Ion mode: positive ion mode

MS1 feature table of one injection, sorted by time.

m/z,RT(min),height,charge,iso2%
256.263,15.88,1.7e1,-,-
427.371,15.88,1.4e1,-,-
746.565,15.88,7.1e0,-,-
493.723,15.88,5.1e0,-,-
244.884,15.90,2.1e1,-,-
108.907,15.90,1.7e1,-,-
141.960,15.92,2.5e1,-,-
149.021,15.92,1.9e1,-,-
468.382,15.92,1.1e1,-,-
537.182,15.92,9.1e0,-,-
614.481,15.93,2.4e1,-,-
760.224,15.93,1.7e1,-,-
270.275,15.93,1.1e1,-,-
246.878,15.93,9.1e0,-,-
385.354,15.95,1.4e1,-,-
716.206,15.95,8.1e0,-,-
315.818,15.95,7.1e0,-,-
108.082,15.95,6.1e0,-,-
236.167,15.97,1.5e1,-,-
116.960,15.97,6.1e0,-,-
427.376,15.98,1.6e1,-,-
615.499,15.98,1.2e1,-,-
352.315,16.00,1.3e1,-,-
335.280,16.00,1.1e1,-,-
496.414,16.00,7.1e0,-,-
139.985,16.02,2.2e1,-,-
758.222,16.02,1.9e1,-,-
687.166,16.02,7.1e0,-,-
453.782,16.03,1.7e1,-,-
366.325,16.03,8.1e0,-,-
284.904,16.05,1.6e1,-,-
759.228,16.05,1.5e1,-,-
527.435,16.05,9.1e0,-,-
538.149,16.05,8.1e0,-,-
135.968,16.05,5.1e0,-,-
106.905,16.07,2.1e1,-,-
236.163,16.07,1.5e1,-,-
540.441,16.07,6.1e0,-,-
428.391,16.07,5.1e0,-,-
377.311,16.09,8.1e0,-,-
391.283,16.10,2.6e1,-,-
139.989,16.10,2.0e1,-,-
111.519,16.10,1.5e1,-,-
556.445,16.10,9.1e0,-,-
188.956,16.10,8.5e0,-,-
187.123,16.10,7.1e0,-,-
832.226,16.10,6.1e0,-,-
171.147,16.12,2.6e1,-,-
282.279,16.12,2.3e1,-,-
529.394,16.12,7.4e0,-,-
759.200,16.14,9.1e0,-,-
536.156,16.15,1.9e1,-,-
124.084,16.15,8.9e0,-,-
172.987,16.15,7.6e0,-,-
391.283,16.17,2.6e1,-,-
526.429,16.17,2.3e1,-,-
528.398,16.17,1.4e1,-,-
142.097,16.20,1.7e1,-,-
284.908,16.20,1.6e1,-,-
105.953,16.20,1.5e1,-,-
113.106,16.20,9.8e0,-,-
246.886,16.20,9.1e0,-,-
207.154,16.20,7.1e0,-,-
268.224,16.22,2.5e1,-,-
319.300,16.22,1.1e1,-,-
113.108,16.22,6.4e0,-,-
482.399,16.24,1.6e1,-,-
453.789,16.24,1.5e1,-,-
527.426,16.24,1.0e1,-,-
172.982,16.24,8.6e0,-,-
136.021,16.26,1.5e1,-,-
295.219,16.26,8.1e0,-,-
117.958,16.27,1.0e1,-,-
392.282,16.27,8.1e0,-,-
184.988,16.29,1.9e1,-,-
141.955,16.29,9.6e0,-,-
124.088,16.29,9.1e0,-,-
441.348,16.29,7.1e0,-,-
143.098,16.29,4.1e0,-,-
458.341,16.29,3.0e0,-,-
102.970,16.29,3.0e0,-,-
629.187,16.31,2.1e1,-,-
105.956,16.31,1.9e1,-,-
113.965,16.31,5.1e0,-,-
684.184,16.31,3.0e0,-,-
395.355,16.31,2.0e0,-,-
138.979,16.32,1.8e1,-,-
570.451,16.32,1.4e1,-,-
179.065,16.32,4.1e0,-,-
112.015,16.34,2.5e1,-,-
140.995,16.34,1.4e1,-,-
335.273,16.34,1.2e1,-,-
111.522,16.34,6.6e0,-,-
137.970,16.34,3.6e0,-,-
271.270,16.36,1.7e1,-,-
484.398,16.36,1.5e1,-,-
135.968,16.36,9.1e0,-,-
140.961,16.36,6.1e0,-,-
211.173,16.36,4.1e0,-,-
336.318,16.37,1.1e1,-,-
